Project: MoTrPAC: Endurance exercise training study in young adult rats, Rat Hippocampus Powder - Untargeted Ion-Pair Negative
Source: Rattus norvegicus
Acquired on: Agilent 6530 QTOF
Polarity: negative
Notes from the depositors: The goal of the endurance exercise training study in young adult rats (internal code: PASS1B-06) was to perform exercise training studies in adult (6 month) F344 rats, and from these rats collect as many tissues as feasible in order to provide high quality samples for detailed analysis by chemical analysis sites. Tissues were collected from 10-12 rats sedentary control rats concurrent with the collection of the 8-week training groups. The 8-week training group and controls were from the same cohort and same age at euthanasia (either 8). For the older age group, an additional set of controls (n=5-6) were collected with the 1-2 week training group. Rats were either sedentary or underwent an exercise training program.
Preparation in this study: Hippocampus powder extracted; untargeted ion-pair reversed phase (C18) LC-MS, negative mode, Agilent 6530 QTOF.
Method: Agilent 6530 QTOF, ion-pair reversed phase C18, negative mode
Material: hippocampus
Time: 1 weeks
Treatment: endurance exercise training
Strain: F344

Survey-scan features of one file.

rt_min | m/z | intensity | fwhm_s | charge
13.50 | 861.060 | 1.9e3 | 16 | -
13.50 | 631.034 | 1.5e3 | 31 | -
13.50 | 625.025 | 1.5e3 | 13 | -
13.50 | 746.045 | 1.4e3 | 12 | -
13.50 | 818.054 | 1.4e3 | 23 | -
13.50 | 935.063 | 1.4e3 | 18 | -
13.50 | 941.066 | 1.3e3 | 40 | -
13.50 | 688.046 | 1.3e3 | 16 | -
13.50 | 870.064 | 1.2e3 | 11 | -
13.50 | 692.049 | 1.2e3 | 8 | -
13.52 | 825.048 | 2.2e3 | 29 | -
13.52 | 711.037 | 2.2e3 | 54 | -
13.52 | 879.060 | 2.0e3 | 39 | -
13.52 | 697.034 | 2.0e3 | 35 | -
13.52 | 635.030 | 1.8e3 | 26 | -
13.52 | 656.047 | 1.7e3 | 21 | -
13.52 | 881.058 | 1.6e3 | 13 | -
13.52 | 925.065 | 1.5e3 | 13 | -
13.52 | 611.022 | 1.5e3 | 21 | -
13.52 | 899.059 | 1.4e3 | 18 | -
13.52 | 762.051 | 1.4e3 | 21 | -
13.52 | 674.050 | 1.3e3 | 26 | -
13.52 | 710.052 | 1.3e3 | 7 | -
13.52 | 945.075 | 1.2e3 | 11 | -
13.52 | 796.055 | 1.1e3 | 8 | -
13.52 | 662.045 | 1.0e3 | 21 | -
13.52 | 924.056 | 9.9e2 | 15 | -
13.54 | 829.048 | 2.5e3 | 22 | -
13.54 | 769.040 | 2.5e3 | 21 | -
13.54 | 795.037 | 2.4e3 | 33 | -
13.54 | 835.051 | 2.3e3 | 30 | -
13.54 | 847.047 | 2.0e3 | 17 | -
13.54 | 834.048 | 1.6e3 | 21 | -
13.54 | 985.001 | 1.3e3 | 38 | -
13.54 | 929.059 | 1.3e3 | 22 | -
13.54 | 694.041 | 1.2e3 | 24 | -
13.54 | 917.072 | 1.2e3 | 20 | -
13.54 | 676.054 | 1.1e3 | 13 | -
13.54 | 511.016 | 1.1e3 | 23 | -
13.54 | 955.065 | 1.0e3 | 7 | -
13.54 | 638.061 | 9.6e2 | 5 | -
13.54 | 591.025 | 9.5e2 | 7 | -
13.55 | 745.038 | 2.8e3 | 44 | -
13.55 | 755.044 | 2.5e3 | 58 | -
13.55 | 817.051 | 2.1e3 | 46 | -
13.55 | 883.062 | 1.7e3 | 18 | -
13.55 | 911.058 | 1.6e3 | 33 | -
13.55 | 917.055 | 1.6e3 | 25 | -
13.55 | 780.053 | 1.5e3 | 25 | -
13.55 | 852.051 | 1.2e3 | 23 | -
13.55 | 933.046 | 1.1e3 | 10 | -
13.55 | 916.082 | 1.0e3 | 9 | -
13.55 | 904.054 | 9.6e2 | 10 | -
13.57 | 447.135 | 4.2e3 | 6 | -
13.57 | 815.049 | 2.7e3 | 31 | -
13.57 | 715.038 | 2.6e3 | 35 | -
13.57 | 807.047 | 2.6e3 | 34 | -
13.57 | 753.044 | 2.2e3 | 25 | -
13.57 | 839.048 | 1.9e3 | 27 | -
13.57 | 813.042 | 1.9e3 | 11 | -
13.57 | 702.040 | 1.7e3 | 19 | -
13.57 | 728.041 | 1.6e3 | 18 | -
13.57 | 752.049 | 1.6e3 | 24 | -
13.57 | 734.043 | 1.5e3 | 28 | -
13.57 | 901.056 | 1.5e3 | 28 | -
13.57 | 784.042 | 1.5e3 | 13 | -
13.57 | 907.069 | 1.5e3 | 9 | -
13.57 | 860.066 | 1.4e3 | 22 | -
13.57 | 776.038 | 1.4e3 | 17 | -
13.57 | 587.011 | 1.3e3 | 8 | -
13.57 | 900.056 | 9.6e2 | 9 | -
13.59 | 773.045 | 2.9e3 | 43 | 1
13.59 | 805.048 | 2.7e3 | 39 | -
13.59 | 687.024 | 2.6e3 | 19 | -
13.59 | 781.046 | 2.0e3 | 38 | 1
13.59 | 619.015 | 1.8e3 | 23 | -
13.59 | 800.051 | 1.7e3 | 27 | -
13.59 | 748.047 | 1.7e3 | 32 | -
13.59 | 627.022 | 1.6e3 | 24 | -
13.59 | 708.044 | 1.5e3 | 47 | -
13.59 | 712.042 | 1.5e3 | 11 | -
13.59 | 732.051 | 1.4e3 | 5 | -
13.59 | 714.035 | 1.4e3 | 14 | -
13.59 | 597.017 | 1.4e3 | 27 | -
13.59 | 858.056 | 1.4e3 | 18 | -
13.59 | 736.041 | 1.3e3 | 26 | -
13.59 | 921.052 | 1.3e3 | 26 | -
13.59 | 573.018 | 1.2e3 | 12 | -
13.60 | 797.039 | 3.1e3 | 9 | -
13.60 | 777.045 | 2.6e3 | 34 | -
13.60 | 809.045 | 2.3e3 | 47 | -
13.60 | 833.050 | 2.3e3 | 28 | -
13.60 | 853.051 | 2.2e3 | 27 | -
13.60 | 687.036 | 2.2e3 | 33 | 1
13.60 | 827.045 | 2.1e3 | 36 | -
13.60 | 613.027 | 1.8e3 | 42 | -
13.60 | 895.066 | 1.7e3 | 14 | 1
13.60 | 720.046 | 1.7e3 | 22 | -
13.60 | 903.061 | 1.5e3 | 13 | -
13.60 | 846.067 | 1.4e3 | 20 | -
13.60 | 909.064 | 1.3e3 | 21 | -
13.60 | 924.080 | 1.2e3 | 12 | -
13.60 | 660.043 | 1.2e3 | 14 | -
13.60 | 959.057 | 1.1e3 | 11 | -
13.60 | 541.006 | 1.0e3 | 7 | -
13.62 | 868.064 | 3.1e3 | 46 | -
13.62 | 757.042 | 2.5e3 | 43 | -
13.62 | 675.029 | 2.5e3 | 10 | -
13.62 | 701.030 | 2.5e3 | 36 | -
13.62 | 829.058 | 2.4e3 | 19 | -
13.62 | 811.051 | 2.4e3 | 39 | -
13.62 | 801.050 | 2.3e3 | 34 | -
13.62 | 691.034 | 2.2e3 | 18 | -
13.62 | 803.044 | 2.1e3 | 16 | -
13.62 | 873.058 | 1.8e3 | 39 | -
13.62 | 772.057 | 1.7e3 | 23 | -
13.62 | 667.027 | 1.7e3 | 9 | -
13.62 | 655.026 | 1.7e3 | 17 | -
13.62 | 875.056 | 1.7e3 | 32 | -
13.62 | 621.016 | 1.5e3 | 5 | -
13.62 | 449.152 | 1.4e3 | 7 | -
13.62 | 870.056 | 1.4e3 | 6 | -
13.62 | 702.057 | 1.4e3 | 9 | -
13.62 | 810.063 | 1.3e3 | 10 | -
13.62 | 532.112 | 1.0e3 | 8 | -
13.62 | 577.011 | 9.5e2 | 5 | -
13.64 | 448.174 | 3.4e3 | 6 | -
13.64 | 1166.695 | 3.3e3 | 42 | -
13.64 | 793.043 | 2.6e3 | 31 | -
13.64 | 797.049 | 2.6e3 | 43 | -
13.64 | 837.049 | 2.2e3 | 33 | -
13.64 | 737.038 | 2.2e3 | 12 | -
13.64 | 679.030 | 2.1e3 | 24 | -
13.64 | 772.043 | 2.0e3 | 17 | -
13.64 | 885.060 | 1.8e3 | 27 | -
13.64 | 867.061 | 1.7e3 | 21 | -
13.64 | 824.053 | 1.6e3 | 28 | -
13.64 | 760.040 | 1.6e3 | 21 | -
13.64 | 716.045 | 1.4e3 | 15 | -
13.64 | 756.054 | 1.4e3 | 20 | -
13.64 | 826.042 | 1.3e3 | 14 | -
13.64 | 643.024 | 1.2e3 | 21 | -
13.64 | 688.053 | 1.0e3 | 9 | -
13.65 | 713.033 | 2.3e3 | 52 | -
13.65 | 445.201 | 2.0e3 | 4 | -
13.65 | 855.057 | 1.9e3 | 21 | -
13.65 | 859.057 | 1.8e3 | 21 | -
13.65 | 834.058 | 1.8e3 | 15 | -
13.65 | 593.019 | 1.8e3 | 17 | -
13.65 | 871.061 | 1.7e3 | 37 | -
13.65 | 746.041 | 1.6e3 | 14 | -
13.65 | 808.054 | 1.5e3 | 33 | -
13.65 | 605.015 | 1.5e3 | 9 | -
13.65 | 887.063 | 1.4e3 | 30 | -
13.65 | 922.061 | 1.0e3 | 7 | -
13.67 | 747.040 | 2.6e3 | 49 | -
13.67 | 359.184 | 2.3e3 | 7 | -
13.67 | 695.035 | 2.3e3 | 45 | 1
13.67 | 749.039 | 2.3e3 | 26 | -
13.67 | 799.046 | 2.3e3 | 45 | -
13.67 | 844.061 | 1.5e3 | 27 | -
13.67 | 848.052 | 1.4e3 | 13 | -
13.67 | 939.056 | 1.3e3 | 23 | -
13.67 | 567.009 | 1.3e3 | 11 | -
13.67 | 676.034 | 1.3e3 | 6 | -
13.67 | 890.061 | 1.2e3 | 16 | -
13.67 | 596.000 | 1.1e3 | 19 | -
13.67 | 902.060 | 1.1e3 | 8 | -
13.67 | 652.030 | 1.1e3 | 19 | -
13.67 | 872.054 | 1.1e3 | 14 | -
13.69 | 362.159 | 3.3e3 | 8 | -
13.69 | 277.181 | 2.9e3 | 9 | -
13.69 | 767.046 | 2.6e3 | 38 | 1
13.69 | 743.039 | 2.4e3 | 45 | -
13.69 | 685.027 | 1.8e3 | 24 | -
13.69 | 812.047 | 1.5e3 | 28 | -
13.69 | 776.041 | 1.5e3 | 11 | -
13.69 | 444.161 | 1.3e3 | 7 | -
13.69 | 430.292 | 1.3e3 | 7 | -
13.69 | 866.051 | 1.2e3 | 23 | -
13.69 | 636.016 | 1.0e3 | 18 | -
13.70 | 739.043 | 2.5e3 | 31 | -
13.70 | 803.057 | 2.1e3 | 21 | -
13.70 | 751.032 | 2.0e3 | 21 | -
13.70 | 717.028 | 2.0e3 | 28 | -
13.70 | 699.027 | 1.9e3 | 26 | 1
13.70 | 742.047 | 1.9e3 | 29 | -
13.70 | 819.058 | 1.9e3 | 6 | -
13.70 | 730.046 | 1.7e3 | 19 | -
13.70 | 754.049 | 1.7e3 | 6 | -
13.70 | 661.030 | 1.6e3 | 16 | -
13.70 | 798.060 | 1.6e3 | 7 | -
13.70 | 852.064 | 1.5e3 | 23 | -
13.70 | 856.055 | 1.5e3 | 16 | -
13.70 | 722.040 | 1.5e3 | 12 | -
13.70 | 680.034 | 1.3e3 | 12 | -
13.70 | 668.032 | 9.8e2 | 13 | -
13.72 | 727.037 | 3.1e3 | 37 | 1
13.72 | 821.047 | 2.3e3 | 39 | -
13.72 | 810.042 | 2.0e3 | 22 | -
